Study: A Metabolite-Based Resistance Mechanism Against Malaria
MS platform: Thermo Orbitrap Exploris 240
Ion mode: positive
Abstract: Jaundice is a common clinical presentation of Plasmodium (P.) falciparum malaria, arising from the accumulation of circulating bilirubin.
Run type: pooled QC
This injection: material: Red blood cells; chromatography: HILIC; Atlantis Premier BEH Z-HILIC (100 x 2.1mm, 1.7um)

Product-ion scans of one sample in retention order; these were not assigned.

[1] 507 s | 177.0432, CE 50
[{95.0434, 853}, {97.1554, 999}, {100.2755, 884}, {127.1566, 827}]

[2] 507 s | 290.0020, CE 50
[{62.2883, 881}, {62.9499, 999}, {65.6775, 851}, {85.6215, 878}, {94.6716, 929}, {98.3852, 824}, {120.6293, 893}, {123.8055, 984}]

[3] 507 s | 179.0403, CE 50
[{42.7602, 914}, {45.6223, 790}, {51.7377, 949}, {70.4254, 999}, {140.9194, 856}]

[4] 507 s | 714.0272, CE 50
[{86.0571, 903}, {93.9331, 872}, {94.8718, 887}, {174.9639, 999}]

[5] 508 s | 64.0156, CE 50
[{44.3119, 102}, {59.2655, 103}, {64.0157, 999}]

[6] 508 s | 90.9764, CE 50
[{42.3467, 169}, {46.7244, 170}, {46.9868, 216}, {65.1803, 185}, {90.9766, 999}]

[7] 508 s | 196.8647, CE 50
[{71.9607, 42}, {80.9478, 999}, {83.8559, 48}, {122.6587, 41}]

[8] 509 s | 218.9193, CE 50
[{82.9448, 999}, {90.9765, 207}]

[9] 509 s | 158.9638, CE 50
[{90.9766, 999}]

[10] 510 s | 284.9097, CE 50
[{80.9478, 999}, {90.9766, 297}]

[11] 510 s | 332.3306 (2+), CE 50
[{80.9477, 432}, {90.9763, 41}, {91.0541, 999}, {92.0577, 94}, {240.2688, 293}, {241.2712, 66}, {332.3302, 651}]

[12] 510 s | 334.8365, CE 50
[{69.0759, 112}, {80.9478, 999}, {82.9449, 371}]

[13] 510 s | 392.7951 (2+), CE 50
[{82.9448, 999}, {90.3464, 769}, {92.4997, 734}, {97.2854, 679}, {101.9951, 898}, {181.9769, 819}, {247.0258, 685}]

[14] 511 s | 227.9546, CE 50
[{90.9765, 999}, {91.9799, 447}]

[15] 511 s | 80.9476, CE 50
[{40.6691, 11}, {42.2866, 11}, {42.9566, 11}, {48.3401, 11}, {59.7432, 11}, {66.2085, 10}, {80.9478, 999}]

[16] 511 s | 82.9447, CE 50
[{42.0338, 644}, {47.5963, 33}, {54.8248, 29}, {57.1709, 32}, {82.9448, 999}]

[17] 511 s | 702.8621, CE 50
[{90.9765, 968}, {158.9642, 485}, {226.9513, 999}]

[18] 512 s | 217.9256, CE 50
[{69.6870, 183}, {80.9479, 999}, {148.5985, 193}]

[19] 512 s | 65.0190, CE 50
[{53.3051, 999}]

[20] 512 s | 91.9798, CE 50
[{44.1680, 902}, {54.9360, 999}, {70.7177, 919}, {83.0306, 892}]

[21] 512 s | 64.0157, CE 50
[{44.7789, 110}, {64.0157, 999}]

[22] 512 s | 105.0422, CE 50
[{79.4451, 999}]

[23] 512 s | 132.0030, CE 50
[{44.0494, 76}, {69.0699, 99}, {86.0963, 999}]

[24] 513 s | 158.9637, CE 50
[{90.9766, 999}]

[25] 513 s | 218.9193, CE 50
[{82.9448, 999}, {90.9765, 202}]

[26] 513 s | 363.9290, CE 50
[{90.9766, 999}, {160.9275, 231}, {237.4423, 261}, {238.9166, 241}]

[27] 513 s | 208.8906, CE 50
[{80.9481, 958}, {82.0685, 801}, {95.9350, 867}, {153.1864, 999}]

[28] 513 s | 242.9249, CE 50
[{51.9768, 843}, {53.6033, 889}, {55.5184, 893}, {59.3657, 999}, {126.3070, 876}, {171.5701, 805}]

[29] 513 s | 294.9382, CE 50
[{70.0767, 869}, {90.9765, 999}, {168.1586, 913}, {247.2295, 779}]

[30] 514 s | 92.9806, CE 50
[{53.8261, 999}, {64.7636, 808}, {82.0005, 756}]

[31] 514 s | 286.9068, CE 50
[{82.9449, 999}, {124.7489, 407}, {139.5950, 480}, {283.8805, 429}]

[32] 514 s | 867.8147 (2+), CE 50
[{165.0474, 707}, {226.9527, 999}, {270.4773, 825}, {1285.1963, 867}, {1285.5760, 877}, {1459.0129, 714}, {1712.6089, 773}]

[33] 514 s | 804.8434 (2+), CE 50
[{220.3297, 392}, {226.9511, 999}, {229.6257, 421}, {240.9113, 380}, {260.5388, 397}, {271.1387, 418}, {291.9350, 370}, {323.4643, 420}, {967.9594, 467}, {1357.3715, 431}]

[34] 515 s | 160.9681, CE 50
[{46.9237, 853}, {50.4499, 982}, {57.9514, 999}, {90.0341, 815}, {141.4874, 977}]

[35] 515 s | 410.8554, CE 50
[{53.9182, 114}, {56.7996, 121}, {70.2127, 113}, {80.9478, 999}, {90.9767, 348}, {195.6323, 152}, {278.6842, 143}, {368.5245, 125}]

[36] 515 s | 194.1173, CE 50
[{58.0652, 282}, {107.0493, 192}, {135.0439, 999}, {194.1168, 475}]

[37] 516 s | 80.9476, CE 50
[{47.3506, 39}, {48.4245, 40}, {50.4535, 41}, {80.9477, 999}]

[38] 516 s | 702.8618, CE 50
[{90.9765, 890}, {158.9642, 377}, {226.9512, 999}]

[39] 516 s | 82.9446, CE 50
[{42.0337, 999}, {44.4361, 45}, {44.5788, 45}, {82.9448, 191}]

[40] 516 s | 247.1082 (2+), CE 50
[{53.0575, 750}, {62.1197, 757}, {119.6377, 844}, {247.1100, 930}, {339.3191, 874}, {394.7380, 999}, {409.5891, 928}]

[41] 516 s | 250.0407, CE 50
[{63.0059, 188}, {95.9428, 212}, {95.9520, 190}, {134.0716, 254}, {136.0875, 403}, {212.8959, 199}, {235.0185, 661}, {250.0415, 999}]

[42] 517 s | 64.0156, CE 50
[{40.9749, 160}, {49.1373, 155}, {54.6100, 139}, {64.0158, 999}]

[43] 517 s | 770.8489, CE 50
[{90.9765, 999}, {92.0483, 70}, {155.1843, 85}, {158.9645, 334}, {226.9510, 909}, {323.8449, 78}, {338.0099, 71}, {455.2626, 72}, {462.3346, 102}, {584.4348, 75}]

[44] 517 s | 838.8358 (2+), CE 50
[{158.9642, 484}, {226.9521, 999}, {231.6616, 96}, {362.9257, 262}, {430.9122, 113}, {739.9800, 107}, {848.1091, 107}]

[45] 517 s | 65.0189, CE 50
[{47.7764, 999}, {49.9869, 921}]

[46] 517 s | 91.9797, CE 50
[{43.7591, 972}, {50.7618, 999}, {62.1873, 882}, {74.7163, 949}]

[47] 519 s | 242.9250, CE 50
[{61.3384, 885}, {95.4466, 933}, {103.1907, 874}, {119.0347, 999}, {137.9535, 893}]

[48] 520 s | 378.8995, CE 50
[{53.6205, 776}, {67.5118, 837}, {71.5508, 798}, {123.3396, 803}, {124.6468, 909}, {224.2951, 899}, {235.8455, 999}, {236.2880, 860}, {331.0570, 853}]

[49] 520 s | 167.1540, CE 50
[{77.3523, 182}, {167.1544, 999}]

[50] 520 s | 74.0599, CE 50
[{46.0651, 999}, {74.0601, 78}]

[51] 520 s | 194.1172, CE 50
[{58.0650, 352}, {107.0489, 270}, {135.0439, 999}, {194.1173, 780}]

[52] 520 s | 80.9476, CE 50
[{43.7066, 264}, {44.9241, 270}, {55.8992, 285}, {80.9479, 999}]

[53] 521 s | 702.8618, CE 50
[{89.0600, 386}, {90.9765, 913}, {226.9511, 999}, {335.2611, 357}]

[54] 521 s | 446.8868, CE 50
[{57.8521, 995}, {78.5016, 999}, {90.6538, 966}, {108.1499, 927}, {238.8360, 965}]

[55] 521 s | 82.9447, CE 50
[{42.0338, 999}, {43.9089, 41}, {82.9444, 45}]

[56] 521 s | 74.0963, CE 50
[{46.0650, 104}, {74.0964, 999}]

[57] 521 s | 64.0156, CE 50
[{53.2700, 798}, {64.0157, 999}]

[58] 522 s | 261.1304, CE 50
[{56.0603, 241}, {86.0961, 343}, {131.0218, 213}, {261.1304, 999}]

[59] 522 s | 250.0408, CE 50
[{64.8869, 687}, {74.9700, 811}, {116.0988, 715}, {235.0173, 999}]

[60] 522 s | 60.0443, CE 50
[{42.0337, 23}, {43.0178, 373}, {60.0443, 999}]

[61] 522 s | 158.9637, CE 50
[{46.2399, 289}, {48.4313, 288}, {57.3265, 294}, {63.4124, 291}, {72.0808, 483}, {90.9768, 999}, {105.3148, 336}]

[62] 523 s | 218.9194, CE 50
[{51.1694, 242}, {59.5403, 252}, {61.8158, 263}, {82.9449, 999}, {91.0059, 257}, {91.5769, 286}, {93.6168, 286}, {104.5781, 231}, {128.7058, 252}, {150.1175, 286}]

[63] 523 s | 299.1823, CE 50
[{56.1082, 837}, {61.7040, 999}, {170.9350, 872}, {252.9678, 867}]

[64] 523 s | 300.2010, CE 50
[{50.6549, 999}, {53.1063, 756}, {94.4306, 870}, {99.5657, 864}, {102.0549, 835}, {121.6939, 777}, {137.3538, 743}, {154.5424, 816}, {174.7555, 964}, {217.4184, 747}]

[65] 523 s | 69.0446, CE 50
[{44.5139, 98}, {58.4674, 84}, {69.0447, 999}]

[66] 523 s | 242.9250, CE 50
[{63.2935, 989}, {80.9731, 999}, {103.0597, 872}, {112.3264, 825}]

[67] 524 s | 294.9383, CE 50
[{68.3856, 483}, {90.9766, 999}, {136.5173, 493}, {159.5825, 538}, {226.5724, 652}, {283.3292, 531}]

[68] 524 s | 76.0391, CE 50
[{67.3741, 999}]

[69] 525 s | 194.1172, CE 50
[{58.0649, 360}, {107.0493, 284}, {135.0440, 951}, {145.8556, 80}, {194.1172, 999}]

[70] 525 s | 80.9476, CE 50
[{42.3589, 604}, {44.7545, 559}, {56.7319, 515}, {72.7015, 557}, {75.6133, 557}, {80.9476, 999}]

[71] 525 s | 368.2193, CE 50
[{67.9933, 998}, {128.9351, 832}, {143.0194, 845}, {168.9181, 808}, {202.0758, 822}, {219.1186, 781}, {228.9113, 999}, {297.8792, 914}, {299.7055, 783}, {353.6503, 956}]

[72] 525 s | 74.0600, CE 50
[{46.0651, 999}, {74.0602, 73}]

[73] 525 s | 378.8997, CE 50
[{51.5522, 900}, {68.8544, 816}, {74.7188, 926}, {120.6091, 911}, {288.8127, 856}, {362.9263, 999}]

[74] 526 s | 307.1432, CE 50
[{71.8787, 435}, {90.9765, 999}, {239.9605, 509}, {261.1400, 655}]

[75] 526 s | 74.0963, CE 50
[{46.0651, 111}, {74.0964, 999}]

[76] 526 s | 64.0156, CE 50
[{40.8373, 969}, {43.0597, 930}, {46.7751, 970}, {48.1510, 907}, {48.6318, 956}, {55.6714, 935}, {55.8387, 999}, {57.5141, 926}, {60.2464, 879}, {61.8195, 956}]

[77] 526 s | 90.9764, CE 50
[{43.6566, 999}]

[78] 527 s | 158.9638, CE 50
[{42.4827, 426}, {47.7355, 505}, {53.8566, 479}, {56.2039, 489}, {68.8427, 524}, {70.4308, 495}, {72.0809, 999}, {90.9769, 479}]

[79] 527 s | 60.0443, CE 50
[{42.0338, 33}, {43.0178, 350}, {60.0443, 999}]

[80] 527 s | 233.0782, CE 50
[{53.3116, 432}, {62.7003, 453}, {76.5132, 440}, {94.5721, 524}, {96.9220, 999}, {102.2165, 530}, {102.9192, 458}, {199.5111, 539}]

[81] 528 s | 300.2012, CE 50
[{55.6764, 837}, {73.5482, 999}, {101.1100, 787}, {122.0411, 997}, {128.5026, 799}]

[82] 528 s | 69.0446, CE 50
[{41.7482, 91}, {64.7260, 102}, {69.0447, 999}]

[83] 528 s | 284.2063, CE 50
[{60.9375, 864}, {111.0647, 977}, {181.8143, 857}, {242.1488, 999}]

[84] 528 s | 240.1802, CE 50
[{60.2619, 902}, {60.8248, 999}, {60.8319, 841}, {115.3770, 887}]

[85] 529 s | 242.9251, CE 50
[{56.4652, 840}, {87.8092, 888}, {104.5770, 830}, {116.7150, 823}, {119.7688, 996}, {148.2113, 799}, {156.8668, 785}, {162.2256, 999}, {184.9865, 855}]

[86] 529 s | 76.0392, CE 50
[{44.1903, 999}, {49.1240, 898}, {73.2161, 929}]

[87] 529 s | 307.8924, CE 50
[{52.6556, 877}, {73.8571, 937}, {81.5637, 999}]

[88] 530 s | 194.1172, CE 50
[{58.0650, 292}, {107.0493, 165}, {135.0440, 999}, {194.1177, 811}]

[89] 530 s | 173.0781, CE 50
[{40.7645, 717}, {40.7807, 742}, {50.2323, 805}, {84.2815, 734}, {173.0800, 999}]

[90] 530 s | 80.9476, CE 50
[{52.0380, 999}]

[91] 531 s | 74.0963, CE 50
[{46.0651, 104}, {74.0964, 999}]

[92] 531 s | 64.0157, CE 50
[{43.6588, 999}]

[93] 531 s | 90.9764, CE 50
[{40.5680, 967}, {41.2582, 961}, {54.0292, 956}, {60.0528, 946}, {72.8451, 999}, {75.6458, 884}, {81.8538, 957}]

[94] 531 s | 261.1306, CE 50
[{84.0445, 525}, {86.0965, 900}, {121.9703, 353}, {261.1314, 999}]

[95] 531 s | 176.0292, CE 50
[{42.2161, 936}, {53.9661, 949}, {67.1232, 999}, {134.8651, 872}, {145.7166, 933}]

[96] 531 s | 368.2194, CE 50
[{78.2661, 785}, {90.7521, 753}, {96.1991, 782}, {158.2727, 999}, {236.6069, 952}, {340.1843, 903}]

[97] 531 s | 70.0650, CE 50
[{68.9388, 190}, {70.0652, 999}]

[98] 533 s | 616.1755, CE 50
[{435.1432, 156}, {497.1423, 354}, {498.1519, 761}, {557.1635, 739}, {616.1733, 999}]

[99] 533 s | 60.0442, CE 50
[{42.0338, 18}, {43.0178, 370}, {60.0443, 999}]

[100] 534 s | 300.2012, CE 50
[{82.9292, 826}, {87.8218, 861}, {126.6262, 872}, {164.7776, 999}]
